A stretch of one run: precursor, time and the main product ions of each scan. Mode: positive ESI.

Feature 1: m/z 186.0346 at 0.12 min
#M/Z, Abundance
181.0292, 752
171.9899, 577
167.9646, 121
163.0185, 949
153.9793, 999
148.9739, 507
144.9483, 45
144.0016, 187
139.0185, 66
130.9633, 667
128.0001, 99
123.9748, 97
121.0081, 75
111.9689, 72
109.9896, 542
102.9686, 37
70.9427, 43
68.9633, 96

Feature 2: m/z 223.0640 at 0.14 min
#M/Z, Abundance
223.0641, 999
209.0114, 131
207.0316, 140
205.0288, 75
191.0004, 35
181.0291, 459
177.0073, 152
163.0185, 726
149.0235, 213
139.0757, 31
121.1016, 91
121.0289, 35
116.9864, 149
98.9759, 472
91.0580, 96
81.0706, 31
73.0476, 104
57.0708, 34

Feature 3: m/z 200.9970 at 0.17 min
#M/Z, Abundance
187.0084, 999
177.9810, 213
168.9978, 189
159.9700, 98
155.9748, 24
154.9650, 23
144.9978, 853
136.9545, 28
133.9911, 46
130.9821, 82
118.9678, 94
117.9590, 30
116.9666, 22
114.0552, 23

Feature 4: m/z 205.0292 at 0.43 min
#M/Z, Abundance
190.9958, 41
190.9848, 23
181.9793, 47
181.0292, 690
172.9741, 23
163.9769, 67
163.9688, 88
163.0185, 999
149.9614, 26
149.0237, 371
148.9740, 63
145.0078, 25
132.9586, 44
130.9633, 95
119.9792, 40
113.9642, 34
98.9759, 23
57.0708, 60

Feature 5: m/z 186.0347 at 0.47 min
#M/Z, Abundance
181.0291, 643
171.9899, 595
167.9645, 120
163.0185, 817
162.9590, 28
153.9792, 999
148.9739, 488
144.0016, 180
139.0183, 41
130.9633, 657
128.0001, 97
123.9747, 103
121.0080, 67
111.9689, 59
109.9896, 484
102.9687, 33
70.9426, 51
68.9634, 92

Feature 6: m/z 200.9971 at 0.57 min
#M/Z, Abundance
187.0085, 999
177.9811, 208
168.9979, 194
159.9701, 80
155.9749, 21
154.9648, 29
144.9978, 903
136.9544, 31
133.9913, 45
130.9822, 79
118.9678, 107
117.9589, 23
116.9666, 24
114.0554, 26
80.9458, 25

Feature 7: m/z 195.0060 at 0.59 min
#M/Z, Abundance
181.0713, 30
181.0292, 500
177.1641, 46
177.0342, 103
177.0076, 244
171.9899, 113
163.0185, 736
153.9792, 201
153.0342, 89
148.9738, 45
138.0667, 43
135.0237, 100
134.9968, 199
130.9634, 77
116.9864, 542
109.9896, 59
98.9760, 999
89.0604, 54

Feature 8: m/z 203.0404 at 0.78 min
#M/Z, Abundance
189.0051, 194
180.0416, 27
179.9787, 312
179.0405, 289
162.0303, 106
161.9680, 93
161.0966, 54
161.0297, 350
156.9625, 45
147.9695, 24
146.9947, 150
143.0359, 21
137.0298, 177
135.9887, 76
120.9654, 169
120.0204, 52
119.0195, 999
101.0090, 221

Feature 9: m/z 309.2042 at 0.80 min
#M/Z, Abundance
309.2040, 999
301.3009, 18
300.8361, 18
290.9474, 140
290.9112, 29
284.9206, 67
281.8975, 25
276.9698, 21
272.9369, 21
266.9099, 75
257.1508, 17
242.9102, 23
224.8998, 33
218.8679, 17
158.0426, 16
98.9759, 139
69.9903, 13
51.9671, 14

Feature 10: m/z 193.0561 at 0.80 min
#M/Z, Abundance
179.0404, 148
174.9802, 24
174.9693, 135
161.0298, 219
150.9691, 849
137.0298, 36
132.9586, 999
119.0194, 197
116.9865, 29
101.0089, 56
98.9759, 52
90.9484, 21

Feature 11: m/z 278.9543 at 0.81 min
#M/Z, Abundance
219.0573, 112
201.0470, 67
167.0343, 84
149.0237, 999
104.9929, 907
79.0550, 36
71.0864, 44
57.0708, 169

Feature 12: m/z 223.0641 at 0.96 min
#M/Z, Abundance
223.0642, 446
209.0118, 42
195.0182, 166
181.0294, 78
177.0075, 503
176.9834, 245
163.0186, 121
158.9968, 69
158.9729, 238
149.0238, 88
139.0756, 41
135.1172, 45
134.9968, 167
116.9864, 568
114.9832, 88
98.9760, 999
91.0581, 55
73.0476, 67

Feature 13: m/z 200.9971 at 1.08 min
#M/Z, Abundance
187.0084, 999
177.9810, 400
177.9569, 38
168.9979, 181
159.9703, 177
158.9634, 29
154.9650, 49
144.9978, 833
136.9546, 41
133.9912, 81
130.9823, 94
118.9678, 212
116.9665, 30
114.0555, 36
98.9759, 30

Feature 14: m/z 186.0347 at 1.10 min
#M/Z, Abundance
181.0291, 300
171.9899, 563
167.9645, 121
163.0185, 432
153.9792, 999
148.9738, 482
144.9484, 37
144.0016, 60
130.9633, 691
128.0000, 114
123.9747, 92
121.0080, 37
111.9689, 65
109.9896, 501
102.9687, 32
82.9484, 34
70.9426, 45
68.9634, 91

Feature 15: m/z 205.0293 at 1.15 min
#M/Z, Abundance
190.9964, 320
190.9869, 51
181.9795, 48
181.0292, 689
163.9771, 161
163.9687, 85
163.0284, 198
163.0185, 999
150.9691, 77
149.0237, 570
148.9738, 119
132.9587, 138
130.9633, 135
129.9590, 46
128.9876, 50
113.9643, 65
90.9484, 53
57.0708, 69

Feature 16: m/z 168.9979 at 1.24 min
#M/Z, Abundance
155.0297, 999
154.9077, 25
151.1121, 24
150.9691, 176
144.9978, 668
137.0193, 189
132.9586, 201
130.9822, 161
127.0348, 24
123.1173, 30
123.0807, 45
116.9666, 42
109.1017, 33
109.0652, 58
95.0861, 30
81.0706, 44

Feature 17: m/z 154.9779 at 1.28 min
#M/Z, Abundance
154.9773, 57
149.9723, 685
148.9739, 77
140.9402, 50
137.0966, 37
137.0192, 359
131.9618, 999
130.9822, 74
130.9633, 104
113.9642, 179
113.9511, 61
110.9930, 50
109.1018, 80
95.0861, 49
90.9040, 83
72.9379, 99
69.9618, 104
67.0551, 42

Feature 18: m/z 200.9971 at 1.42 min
#M/Z, Abundance
187.0085, 999
177.9810, 176
168.9979, 205
159.9703, 77
150.9757, 24
144.9978, 870
133.9913, 35
130.9821, 68
126.9872, 20
118.9678, 84
116.9666, 23

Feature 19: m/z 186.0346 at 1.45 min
#M/Z, Abundance
181.0291, 606
171.9898, 517
167.9644, 138
163.0184, 835
153.9792, 999
148.9738, 457
144.9486, 38
144.0016, 240
139.0185, 49
130.9633, 667
128.0000, 93
123.9747, 102
121.0080, 82
111.9688, 54
109.9896, 519
82.9485, 43
70.9426, 43
68.9634, 81

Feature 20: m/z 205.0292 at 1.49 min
#M/Z, Abundance
190.9958, 39
190.9839, 45
181.9878, 24
181.9792, 36
181.0291, 672
163.9770, 85
163.9688, 60
163.0185, 999
162.9900, 22
150.9691, 30
149.0237, 297
148.9737, 63
145.0077, 35
132.9587, 33
130.9633, 73
119.9791, 22
113.9642, 26
57.0708, 38

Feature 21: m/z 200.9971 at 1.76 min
#M/Z, Abundance
187.0084, 999
177.9809, 208
168.9978, 193
159.9703, 84
155.9749, 22
144.9978, 854
142.9820, 24
133.9911, 36
130.9821, 63
126.9874, 23
118.9679, 74
116.9666, 25

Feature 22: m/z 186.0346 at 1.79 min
#M/Z, Abundance
181.0291, 570
171.9899, 547
167.9645, 121
163.0185, 784
153.9792, 999
148.9738, 487
144.0016, 241
139.0184, 53
130.9633, 653
128.0000, 107
123.9748, 102
121.0082, 69
111.9689, 58
109.9896, 500
102.9685, 46
82.9485, 42
70.9426, 52
68.9633, 93

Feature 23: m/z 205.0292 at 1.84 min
#M/Z, Abundance
190.9971, 22
190.9853, 22
181.9880, 22
181.9792, 34
181.0292, 714
163.9771, 75
163.9688, 46
163.0185, 999
150.9690, 35
149.0237, 252
148.9738, 63
145.0080, 34
132.9586, 29
130.9634, 70
121.0080, 25
113.9642, 20
90.9484, 20
57.0707, 27

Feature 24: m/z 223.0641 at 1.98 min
#M/Z, Abundance
223.0642, 999
209.0120, 116
207.0320, 119
205.0292, 31
195.0184, 30
190.9857, 36
181.0293, 407
177.0075, 194
163.0185, 744
149.0236, 140
139.0756, 32
134.9970, 58
116.9865, 215
109.1019, 31
98.9760, 370
95.0862, 31
91.0582, 109
73.0476, 110

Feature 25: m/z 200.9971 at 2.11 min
#M/Z, Abundance
187.0085, 999
177.9811, 182
168.9979, 205
159.9703, 84
155.9747, 23
144.9978, 860
142.9821, 27
136.9545, 25
133.9914, 47
130.9823, 78
118.9678, 96
114.0556, 29

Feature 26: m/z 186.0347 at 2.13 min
#M/Z, Abundance
181.0291, 595
171.9899, 565
167.9644, 134
163.0185, 807
153.9792, 999
148.9739, 480
144.9484, 38
144.0016, 268
139.0185, 38
130.9633, 584
128.0001, 87
123.9748, 104
121.0081, 68
111.9690, 62
109.9896, 496
82.9485, 44
70.9426, 53
68.9634, 89

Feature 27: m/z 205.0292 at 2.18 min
#M/Z, Abundance
190.9965, 29
190.9848, 27
181.0292, 686
163.9763, 54
163.9698, 49
163.0185, 999
150.9692, 33
149.0237, 218
148.9739, 63
147.9697, 23
145.0080, 33
139.0184, 27
132.9584, 38
130.9634, 75
121.0082, 27
98.9760, 24
90.9483, 26
57.0708, 35

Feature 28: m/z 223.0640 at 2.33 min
#M/Z, Abundance
223.0641, 999
209.0124, 107
207.0319, 124
205.0292, 31
198.9852, 26
195.0180, 70
181.0291, 421
177.0077, 175
163.0185, 755
149.0237, 122
148.9743, 25
134.9963, 45
116.9864, 231
107.0858, 23
98.9759, 381
91.0581, 112
83.0863, 26
73.0475, 109

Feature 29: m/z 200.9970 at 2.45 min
#M/Z, Abundance
187.0085, 999
177.9812, 182
168.9978, 220
159.9702, 58
158.9631, 25
144.9978, 864
133.9912, 32
130.9822, 79
118.9678, 82
116.9666, 23
114.0555, 21

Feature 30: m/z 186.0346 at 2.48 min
#M/Z, Abundance
181.0291, 519
171.9898, 578
167.9645, 120
163.0184, 658
153.9792, 999
148.9738, 498
144.0016, 276
139.0186, 47
130.9633, 741
128.0001, 101
123.9748, 83
121.0080, 74
111.9688, 54
109.9896, 518
102.9686, 44
82.9485, 49
70.9426, 48
68.9634, 106

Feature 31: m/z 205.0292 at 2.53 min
#M/Z, Abundance
190.9968, 30
190.9848, 46
181.9792, 28
181.0292, 659
163.9767, 71
163.9688, 54
163.0185, 999
150.9694, 28
149.0237, 258
148.9739, 97
145.0076, 36
132.9587, 45
130.9634, 104
128.9877, 21
121.0080, 21
113.9641, 25
90.9484, 27
57.0707, 35

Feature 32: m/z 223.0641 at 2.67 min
#M/Z, Abundance
223.0642, 999
209.0121, 107
207.0321, 131
205.0392, 67
198.9852, 26
191.0004, 78
181.0292, 532
177.0076, 222
163.0185, 906
149.0235, 152
148.9750, 28
134.9971, 121
116.9864, 281
107.0863, 41
98.9760, 626
91.0582, 95
75.0444, 26
73.0476, 123

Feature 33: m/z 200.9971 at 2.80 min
#M/Z, Abundance
187.0084, 999
177.9811, 144
168.9979, 190
159.9705, 55
144.9978, 929
142.9820, 22
133.9913, 30
130.9822, 73
118.9679, 57
116.9666, 34

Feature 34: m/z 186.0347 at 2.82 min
#M/Z, Abundance
181.0292, 425
171.9899, 540
168.0014, 41
167.9647, 108
163.0185, 637
153.9793, 999
148.9739, 467
144.9485, 34
144.0016, 209
139.0185, 46
130.9633, 639
128.0001, 86
123.9749, 75
121.0080, 46
111.9689, 66
109.9897, 538
70.9426, 50
68.9634, 96

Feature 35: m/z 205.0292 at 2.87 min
#M/Z, Abundance
190.9958, 53
190.9840, 36
181.9790, 32
181.0291, 712
172.9740, 24
163.9770, 65
163.9687, 41
163.0185, 999
150.9692, 33
149.0237, 263
148.9739, 91
145.0079, 24
132.9588, 36
130.9633, 114
121.0080, 30
113.9641, 29
98.9759, 44
57.0708, 28

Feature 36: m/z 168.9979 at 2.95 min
#M/Z, Abundance
155.0298, 593
150.9692, 199
144.9978, 999
137.0194, 113
132.9586, 211
130.9822, 230
123.1173, 46
123.0808, 47
116.9664, 43
111.0445, 30
109.1017, 39
109.0653, 49
95.0861, 55
81.0706, 41

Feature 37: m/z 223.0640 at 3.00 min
#M/Z, Abundance
223.0641, 999
209.0122, 144
207.0320, 86
205.0293, 39
195.0179, 37
191.0009, 63
181.0293, 435
177.0076, 273
176.9837, 76
163.0184, 509
158.9964, 41
149.0238, 133
134.9969, 118
116.9865, 353
98.9759, 710
93.0549, 32
91.0581, 123
73.0476, 118

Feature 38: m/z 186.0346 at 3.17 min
#M/Z, Abundance
181.0291, 369
171.9898, 517
167.9646, 81
163.0184, 460
153.9792, 999
148.9738, 458
144.0015, 183
139.0183, 29
130.9632, 666
128.0001, 86
123.9748, 73
121.0080, 32
111.9688, 58
109.9896, 482
102.9687, 33
82.9484, 30
70.9426, 45
68.9633, 93

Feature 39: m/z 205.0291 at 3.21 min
#M/Z, Abundance
190.9956, 52
190.9840, 38
181.9792, 26
181.0291, 733
172.9739, 26
163.9768, 68
163.9687, 52
163.0184, 999
150.9694, 42
149.0236, 258
148.9738, 85
132.9584, 45
130.9633, 99
119.0018, 23
113.9642, 32
98.9760, 41
90.9483, 28
57.0707, 32

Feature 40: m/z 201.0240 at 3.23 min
#M/Z, Abundance
187.0085, 999
177.9811, 130
168.9978, 223
159.9704, 49
144.9978, 974
133.9911, 33
130.9823, 87
126.9870, 22
118.9677, 46
116.9666, 27

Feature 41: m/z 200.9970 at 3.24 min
#M/Z, Abundance
187.0084, 999
177.9810, 123
168.9979, 194
159.9702, 55
144.9978, 795
133.9913, 40
130.9821, 66
118.9678, 65
116.9667, 27

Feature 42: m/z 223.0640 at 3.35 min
#M/Z, Abundance
223.0641, 999
209.0115, 134
207.0321, 130
205.0293, 32
195.0184, 38
181.0293, 357
177.0075, 442
176.9836, 40
163.0185, 464
149.0236, 105
135.1170, 71
134.9969, 92
121.1018, 30
116.9863, 412
98.9760, 708
91.0581, 131
75.0442, 35
73.0476, 181

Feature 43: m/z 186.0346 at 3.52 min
#M/Z, Abundance
181.0292, 329
171.9899, 576
168.0014, 25
167.9645, 74
163.0185, 421
153.9792, 999
148.9739, 438
144.0016, 170
139.0187, 27
130.9633, 658
128.0000, 93
123.9749, 64
121.0081, 30
111.9689, 65
109.9896, 496
102.9686, 37
70.9426, 44
68.9634, 90

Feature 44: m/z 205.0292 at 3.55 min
#M/Z, Abundance
190.9957, 75
190.9848, 47
187.9776, 25
181.0292, 599
163.9770, 73
163.9688, 45
163.0185, 999
149.0237, 236
148.9739, 89
145.0080, 38
132.9587, 43
130.9633, 132
119.0022, 24
112.9915, 26
98.9760, 35
90.9484, 23
89.9405, 23
57.0708, 50

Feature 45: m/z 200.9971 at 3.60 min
#M/Z, Abundance
187.0085, 999
177.9810, 93
168.9979, 208
159.9702, 37
144.9978, 875
133.9912, 24
130.9822, 76
126.9872, 22
118.9678, 44
116.9669, 23

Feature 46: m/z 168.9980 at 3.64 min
#M/Z, Abundance
155.0298, 759
150.9693, 115
144.9978, 999
137.0193, 155
132.9586, 119
130.9823, 229
127.0397, 30
123.1173, 33
123.0809, 29
116.9666, 43
109.1019, 28
109.0653, 67
95.0862, 35
81.0706, 45
71.0501, 28

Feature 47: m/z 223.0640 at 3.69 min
#M/Z, Abundance
223.0642, 989
209.0116, 119
207.0324, 98
195.0181, 103
191.0008, 40
181.0291, 348
177.0075, 351
176.9831, 42
163.0278, 71
163.0185, 500
158.9727, 87
149.0239, 133
148.9742, 39
134.9968, 105
116.9864, 435
98.9760, 999
91.0580, 153
73.0476, 118

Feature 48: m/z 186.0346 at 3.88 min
#M/Z, Abundance
181.0291, 252
171.9898, 545
167.9644, 69
163.0185, 350
153.9792, 999
148.9738, 507
144.0016, 134
130.9633, 665
128.0001, 91
123.9747, 41
121.0080, 26
112.9525, 24
111.9688, 59
109.9896, 487
102.9685, 33
88.9529, 25
70.9427, 48
68.9634, 88

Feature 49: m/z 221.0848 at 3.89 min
#M/Z, Abundance
221.0847, 519
206.9879, 89
193.1592, 84
188.9849, 187
179.0405, 91
179.0005, 504
175.1485, 65
164.9853, 92
161.0299, 100
156.9785, 106
146.9742, 383
142.9964, 104
132.9586, 83
116.9638, 189
111.0809, 73
98.9759, 68
91.0580, 999
73.0476, 962

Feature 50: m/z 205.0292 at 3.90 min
#M/Z, Abundance
190.9962, 80
190.9842, 55
181.9792, 29
181.0291, 656
172.9738, 34
163.9769, 82
163.9688, 62
163.0184, 999
150.9690, 38
149.0237, 333
148.9738, 111
145.0075, 31
132.9585, 50
130.9633, 156
121.0082, 31
113.9642, 31
98.9760, 42
57.0709, 37

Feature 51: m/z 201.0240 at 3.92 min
#M/Z, Abundance
187.0085, 999
177.9809, 95
168.9979, 216
159.9703, 42
144.9978, 950
133.9914, 20
130.9822, 77
118.9678, 55
116.9668, 29

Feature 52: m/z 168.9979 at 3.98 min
#M/Z, Abundance
155.0298, 749
154.9080, 27
150.9693, 86
144.9979, 999
137.0193, 150
132.9586, 93
130.9823, 231
123.1173, 30
123.0809, 43
116.9668, 33
109.0654, 45
104.9641, 21
95.0863, 27
81.0706, 35
80.9458, 34

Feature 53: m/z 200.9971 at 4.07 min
#M/Z, Abundance
187.0084, 999
177.9810, 79
168.9978, 194
159.9704, 41
144.9978, 839
133.9913, 21
130.9822, 79
118.9678, 46

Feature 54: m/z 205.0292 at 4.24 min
#M/Z, Abundance
190.9960, 99
190.9837, 70
181.0292, 684
172.9740, 45
163.9766, 67
163.9695, 62
163.0185, 999
150.9689, 51
149.0237, 342
148.9739, 155
145.0079, 31
132.9586, 41
131.0021, 36
130.9632, 150
129.9591, 35
116.9865, 39
98.9760, 50
57.0708, 50

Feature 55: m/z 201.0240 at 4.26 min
#M/Z, Abundance
187.0084, 999
177.9809, 88
168.9978, 181
159.9703, 26
144.9978, 795
133.9913, 29
130.9822, 65
118.9679, 36
116.9667, 23

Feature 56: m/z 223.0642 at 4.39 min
#M/Z, Abundance
223.0641, 768
209.0121, 88
207.0318, 84
195.0182, 132
191.0009, 61
181.0291, 171
177.0076, 449
176.9831, 32
163.0185, 282
158.9968, 80
158.9729, 61
149.0232, 121
134.9969, 214
116.9864, 501
98.9760, 999
95.0862, 68
91.0582, 91
73.0476, 87

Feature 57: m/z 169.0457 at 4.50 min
#M/Z, Abundance
155.0298, 832
154.9077, 34
150.9692, 70
144.9979, 999
137.0193, 167
132.9586, 55
130.9823, 247
123.1174, 27
123.0808, 45
116.9668, 61
109.1017, 28
109.0653, 42
95.0861, 41
81.0706, 38
80.9459, 27

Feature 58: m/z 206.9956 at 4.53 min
#M/Z, Abundance
206.9968, 25
192.9802, 388
179.0405, 56
174.9806, 56
174.9693, 186
165.0342, 99
164.9849, 71
163.0184, 48
161.0298, 80
150.9692, 842
147.0237, 45
146.9743, 86
139.0185, 49
132.9587, 999
121.0082, 43
119.0195, 45
104.9640, 28
90.9484, 28

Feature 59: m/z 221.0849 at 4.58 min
#M/Z, Abundance
221.0847, 475
206.9882, 84
193.1590, 72
188.9853, 154
179.0007, 376
175.1483, 63
164.9850, 65
161.0297, 73
160.9899, 59
146.9743, 244
142.9967, 96
134.9742, 72
132.9587, 105
116.9640, 117
111.0808, 67
98.9758, 69
91.0581, 932
73.0476, 999

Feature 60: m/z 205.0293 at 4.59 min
#M/Z, Abundance
190.9963, 128
190.9844, 63
181.9874, 34
181.9791, 33
181.0293, 736
172.9738, 40
163.9768, 87
163.9686, 66
163.0186, 999
150.9692, 53
149.0236, 394
148.9739, 166
132.9586, 56
130.9633, 188
128.9876, 37
98.9758, 48
89.9405, 36
57.0708, 52

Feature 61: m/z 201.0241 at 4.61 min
#M/Z, Abundance
187.0085, 999
177.9811, 85
168.9978, 221
159.9700, 35
144.9978, 919
133.9913, 22
130.9823, 89
118.9678, 44
116.9666, 24

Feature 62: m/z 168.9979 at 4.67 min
#M/Z, Abundance
155.0298, 890
150.9693, 34
144.9978, 999
137.0193, 203
132.9585, 49
130.9822, 209
123.1174, 31
123.0810, 23
116.9666, 64
113.0194, 24
109.0653, 46
95.0861, 32
81.0706, 36

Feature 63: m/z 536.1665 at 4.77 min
#M/Z, Abundance
503.1082, 32
444.6836, 20
415.0381, 144
359.0287, 80
344.9774, 160
299.0623, 999
283.0312, 29
281.0517, 124
239.0955, 58
239.0067, 21
225.0436, 81
223.0642, 80
221.0852, 36
167.0559, 284
149.0453, 157
91.0581, 119
73.0476, 108

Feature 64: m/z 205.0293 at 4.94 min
#M/Z, Abundance
190.9969, 111
190.9845, 128
181.9877, 54
181.0293, 606
172.9740, 70
163.9770, 131
163.9687, 90
163.0284, 202
163.0186, 999
149.0237, 854
148.9739, 235
132.9586, 63
130.9633, 278
119.0020, 54
113.9641, 54
98.9759, 56
90.9484, 63
57.0708, 142

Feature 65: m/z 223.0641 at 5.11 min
#M/Z, Abundance
223.0642, 523
209.0121, 26
207.0320, 59
195.0185, 103
191.0003, 33
181.0294, 122
177.0075, 382
176.9834, 31
163.0187, 155
158.9967, 51
158.9729, 33
149.0237, 117
139.0757, 31
134.9970, 145
116.9864, 532
98.9760, 999
91.0581, 61
73.0475, 53

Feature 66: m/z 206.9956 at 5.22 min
#M/Z, Abundance
206.9965, 22
192.9804, 432
179.0406, 61
174.9806, 57
174.9693, 191
165.0343, 50
164.9850, 77
161.0299, 106
150.9693, 864
147.0236, 22
146.9743, 59
139.0186, 26
132.9587, 999
131.9748, 23
121.0082, 25
119.0196, 64
104.9639, 31
101.0089, 26

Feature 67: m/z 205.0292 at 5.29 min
#M/Z, Abundance
190.9964, 176
190.9842, 114
181.0292, 699
172.9743, 56
163.9772, 150
163.9689, 115
163.0284, 162
163.0185, 999
149.9613, 54
149.0237, 570
148.9739, 235
132.9587, 79
130.9634, 253
116.9863, 61
113.9642, 52
98.9759, 63
90.9484, 53
57.0708, 82

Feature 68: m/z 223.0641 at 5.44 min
#M/Z, Abundance
223.0643, 484
209.0125, 95
207.0321, 71
195.0179, 96
191.0008, 58
181.0293, 90
177.0074, 428
176.9836, 89
163.0184, 79
158.9968, 30
158.9728, 65
149.0234, 104
134.9969, 204
116.9865, 534
114.9833, 27
98.9760, 999
91.0581, 77
73.0476, 115

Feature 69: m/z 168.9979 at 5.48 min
#M/Z, Abundance
155.0298, 999
151.1121, 22
150.9693, 34
144.9978, 570
137.0193, 196
132.9586, 32
130.9821, 136
127.0349, 23
123.1173, 34
123.0809, 36
116.9665, 26
113.9640, 21
113.0193, 22
109.0653, 47
104.9638, 38
95.0862, 27
81.0706, 39

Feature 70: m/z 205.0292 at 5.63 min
#M/Z, Abundance
190.9960, 176
190.9842, 63
181.9876, 68
181.9792, 77
181.0292, 616
172.9740, 69
163.9763, 115
163.9693, 114
163.0282, 164
163.0184, 999
150.9690, 70
149.0237, 692
148.9738, 225
132.9588, 92
130.9633, 307
98.9758, 73
90.9482, 64
57.0708, 83

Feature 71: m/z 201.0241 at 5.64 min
#M/Z, Abundance
187.0084, 999
177.9809, 90
168.9978, 227
159.9703, 36
144.9977, 902
133.9912, 29
130.9822, 90
118.9678, 51
116.9665, 24

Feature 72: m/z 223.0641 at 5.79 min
#M/Z, Abundance
223.0641, 330
209.0128, 28
207.0321, 30
195.0177, 130
191.0005, 33
181.0290, 71
177.0074, 556
176.9833, 70
163.0182, 83
158.9968, 80
158.9728, 61
149.0238, 106
134.9968, 156
116.9864, 576
98.9760, 999
93.0549, 26
91.0580, 26
73.0476, 76

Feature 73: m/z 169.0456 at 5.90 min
#M/Z, Abundance
155.0298, 999
144.9978, 607
137.0192, 205
130.9822, 117
127.0350, 28
123.1173, 28
123.0809, 33
116.9666, 32
113.0192, 22
109.1017, 21
109.0652, 44
104.9640, 36
95.0862, 20
81.0706, 27

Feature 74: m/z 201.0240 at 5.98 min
#M/Z, Abundance
187.0084, 999
177.9811, 86
168.9978, 215
159.9700, 37
144.9978, 917
130.9822, 69
118.9678, 37

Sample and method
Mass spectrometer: Q Exactive
Study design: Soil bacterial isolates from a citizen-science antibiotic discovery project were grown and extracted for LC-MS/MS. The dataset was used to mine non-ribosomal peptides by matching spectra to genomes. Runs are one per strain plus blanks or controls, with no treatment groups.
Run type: blank
Study: Tiny Earth JGI strains Batch 1
